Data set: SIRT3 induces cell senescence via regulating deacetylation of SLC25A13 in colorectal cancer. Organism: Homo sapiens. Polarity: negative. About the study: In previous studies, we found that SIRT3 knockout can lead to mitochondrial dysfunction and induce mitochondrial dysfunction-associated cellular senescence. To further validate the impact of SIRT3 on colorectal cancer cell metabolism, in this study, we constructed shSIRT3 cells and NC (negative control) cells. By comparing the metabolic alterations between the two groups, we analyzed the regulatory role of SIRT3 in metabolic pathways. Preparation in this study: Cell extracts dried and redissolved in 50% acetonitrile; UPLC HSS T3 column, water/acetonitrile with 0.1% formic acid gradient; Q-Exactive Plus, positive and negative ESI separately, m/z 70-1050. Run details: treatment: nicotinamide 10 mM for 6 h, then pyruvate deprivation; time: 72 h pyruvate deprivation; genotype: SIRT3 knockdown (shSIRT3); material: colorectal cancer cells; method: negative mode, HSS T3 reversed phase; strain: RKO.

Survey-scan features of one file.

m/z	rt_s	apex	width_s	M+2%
247.1175	527	3.2e5	5	-
252.0866	527	2.8e5	4	-
197.8063	528	6.4e5	15	-
195.8092	528	5.3e5	26	-
249.9957	528	2.9e5	8	-
199.8034	528	2.8e5	12	-
352.8526	528	2.7e5	62	-
135.0103	528	2.1e5	4	-
254.9139	528	1.9e5	6	-
178.0492	529	1.7e6	5	-
128.0157	529	1.3e6	5	-
610.4160	529	1.2e6	4	-
627.4061	529	6.8e5	5	-
312.0713	529	6.7e5	5	-
321.1078	529	4.2e5	5	-
172.0056	529	3.0e5	5	-
484.1375	529	2.5e5	6	-
228.0685	529	2.1e5	4	-
264.9429	530	8.5e5	7	-
309.9404	530	4.4e5	8	-
233.0054	530	4.3e5	8	-
305.9461	530	3.1e5	8	-
284.0764	531	1.2e6	5	-
348.8578	531	7.2e5	97	-
90.9316	531	5.9e5	177	-
367.1317	531	4.6e5	5	-
226.0708	531	3.8e5	6	-
110.0228	531	3.5e5	73	-
315.9208	531	3.1e5	4	-
212.0550	531	2.6e5	5	-
198.0757	531	2.4e5	7	-
342.8859	531	2.1e5	4	-
228.0500	532	9.3e5	5	-
196.0600	532	4.1e5	6	-
245.0403	532	3.2e5	5	-
352.9148	532	1.9e5	4	-
548.1451	533	6.2e5	8	-
154.0491	533	3.7e5	7	-
227.0118	533	3.2e5	5	-
174.9544	534	6.3e5	100	-
261.0690	534	4.7e5	5	-
139.0494	534	2.7e5	90	-
837.0581	534	2.3e5	51	-
207.9171	535	7.4e5	83	-
180.8979	535	5.3e5	100	-
191.8534	535	2.7e5	49	-
185.8640	535	1.9e5	48	-
189.8564	536	1.7e6	53	-
224.9074	536	7.4e5	30	-
197.8882	536	6.5e5	53	-
276.0865	536	6.2e5	5	-
243.8980	536	5.7e5	41	-
349.1755	536	5.4e5	6	-
87.9234	536	4.5e5	90	-
229.9358	536	2.3e5	140	-
226.9077	536	2.1e5	28	-
241.8976	537	1.1e6	42	-
122.8922	537	4.7e5	54	-
89.9238	537	2.9e5	130	-
245.8934	537	2.2e5	35	-
380.1560	538	1.4e6	4	-
225.8959	538	7.5e5	71	-
307.8546	538	6.3e5	50	-
474.1085	538	5.9e5	9	-
260.0764	538	4.8e5	5	-
188.9315	538	4.0e5	99	-
92.9271	538	2.8e5	117	-
178.9761	538	2.7e5	57	-
168.8853	538	2.6e5	43	-
146.9215	538	2.3e5	126	-
148.9372	538	1.9e5	115	-
194.9226	539	6.3e5	178	-
105.9340	539	2.2e5	99	-
199.8852	539	2.1e5	31	-
258.0972	539	1.9e5	12	-
209.0440	540	3.6e5	5	-
434.1948	540	3.0e5	4	-
143.8633	540	2.9e5	54	-
261.0771	540	2.6e5	4	-
186.8959	540	2.1e5	48	-
559.2056	541	3.5e5	10	-
130.0854	542	5.9e5	6	-
260.0528	542	5.0e5	4	-
337.9956	542	3.4e5	4	-
447.1359	543	2.2e6	4	-
306.0752	543	1.5e6	5	-
95.0232	543	7.6e5	138	-
138.0290	543	3.7e5	65	-
230.1020	543	3.2e5	11	-
205.9343	543	2.6e5	84	-
463.1309	543	1.9e5	5	-
202.1069	544	1.7e6	7	-
470.1582	544	8.3e5	5	-
131.0695	545	1.6e6	6	-
513.1527	545	1.5e6	8	-
216.8753	545	7.3e5	45	-
141.8662	545	4.4e5	55	-
349.8666	545	2.1e5	91	-
146.9367	546	1.4e6	105	-
253.0705	546	1.3e6	4	-
